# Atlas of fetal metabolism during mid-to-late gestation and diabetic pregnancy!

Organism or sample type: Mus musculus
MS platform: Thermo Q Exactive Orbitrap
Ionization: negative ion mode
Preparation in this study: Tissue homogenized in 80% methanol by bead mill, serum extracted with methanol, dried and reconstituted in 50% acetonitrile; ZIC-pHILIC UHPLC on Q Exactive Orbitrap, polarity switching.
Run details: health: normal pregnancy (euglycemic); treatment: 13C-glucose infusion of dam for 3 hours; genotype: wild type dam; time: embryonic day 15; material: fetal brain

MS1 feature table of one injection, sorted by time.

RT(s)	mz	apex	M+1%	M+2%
1049	376.859	4.7e4	18	22
1049	184.989	2.7e4	-	-
1049	182.980	2.6e4	-	-
1049	184.935	2.3e4	-	-
1049	123.945	2.1e4	-	-
1052	194.951	1.2e5	-	-
1052	222.914	9.4e4	-	-
1052	180.957	9.4e4	14	-
1052	276.901	2.7e4	-	-
1052	206.936	1.7e4	-	-
1052	300.903	1.4e4	-	-
1056	290.028	3.6e4	-	-
1056	272.018	2.4e4	-	-
1056	320.890	1.8e4	-	-
1056	520.808	1.7e4	-	-
1056	316.044	1.4e4	-	-
1059	294.911	4.5e4	-	-
1059	248.927	1.5e4	-	-
1063	262.907	3.7e4	-	-
1063	288.886	2.4e4	-	-
1063	442.830	1.4e4	-	-
1066	234.944	4.5e4	-	-
1066	460.841	2.8e4	-	-
1066	342.872	2.5e4	-	-
1066	482.824	2.2e4	-	-
1070	182.898	9.8e4	-	-
1070	246.929	9.2e4	-	-
1070	312.010	5.1e4	-	-
1070	426.854	3.0e4	-	-
1070	316.892	2.8e4	-	-
1070	306.896	2.5e4	-	-
1070	288.894	2.4e4	-	-
1070	185.028	2.2e4	-	-
1070	260.923	2.2e4	-	-
1073	328.878	5.8e4	-	-
1073	312.901	5.1e4	34	-
1073	300.916	4.2e4	-	-
1073	224.915	3.9e4	-	-
1073	377.982	3.9e4	-	-
1073	448.835	3.2e4	-	-
1073	146.965	3.1e4	-	-
1073	264.908	3.0e4	-	-
1073	335.882	2.5e4	-	-
1073	343.870	2.2e4	-	-
1073	382.864	2.0e4	-	-
1073	429.836	1.9e4	-	-
1073	286.921	1.5e4	-	-
1073	418.846	1.4e4	-	-
1076	266.928	9.8e4	-	-
1076	250.920	5.1e4	-	-
1076	394.849	4.3e4	-	-
1076	352.893	3.5e4	-	-
1076	418.865	3.1e4	-	-
1076	434.841	3.0e4	-	-
1076	370.871	2.9e4	-	-
1076	388.863	2.8e4	-	-
1076	474.831	2.8e4	-	-
1076	421.849	2.8e4	-	-
1076	318.887	2.7e4	-	-
1076	368.867	2.7e4	-	-
1076	441.844	2.2e4	-	-
1076	239.929	2.1e4	-	-
1076	378.872	2.0e4	-	-
1076	330.880	1.8e4	-	-
1076	454.838	1.6e4	-	-
1080	183.027	7.9e4	-	-
1080	344.876	7.2e4	-	-
1080	303.901	6.8e4	-	-
1080	291.894	6.5e4	-	-
1080	332.900	6.2e4	-	-
1080	438.864	5.8e4	-	-
1080	364.872	5.6e4	-	-
1080	336.887	5.0e4	-	-
1080	306.921	4.4e4	-	-
1080	311.890	4.4e4	-	-
1080	417.856	4.0e4	-	-
1080	371.869	3.2e4	-	-
1080	424.851	3.1e4	-	-
1080	258.908	2.5e4	-	-
1080	283.905	2.4e4	-	-
1080	338.883	2.4e4	-	-
1080	436.843	2.3e4	-	-
1080	383.877	2.0e4	-	-
1083	120.971	2.0e5	-	-
1083	372.892	8.3e4	-	-
1083	356.884	7.0e4	-	-
1083	373.884	6.0e4	-	-
1083	397.858	5.9e4	-	-
1083	450.840	5.8e4	-	-
1083	442.851	5.3e4	-	-
1083	548.814	4.9e4	-	-
1083	462.848	4.9e4	-	-
1083	503.822	4.4e4	-	-
1083	389.869	4.3e4	-	-
1083	478.856	4.3e4	-	-
1083	333.897	4.1e4	-	-
1083	515.829	3.9e4	-	-
1083	386.879	3.4e4	-	-
1083	384.875	3.4e4	-	-
1083	416.862	3.0e4	-	-
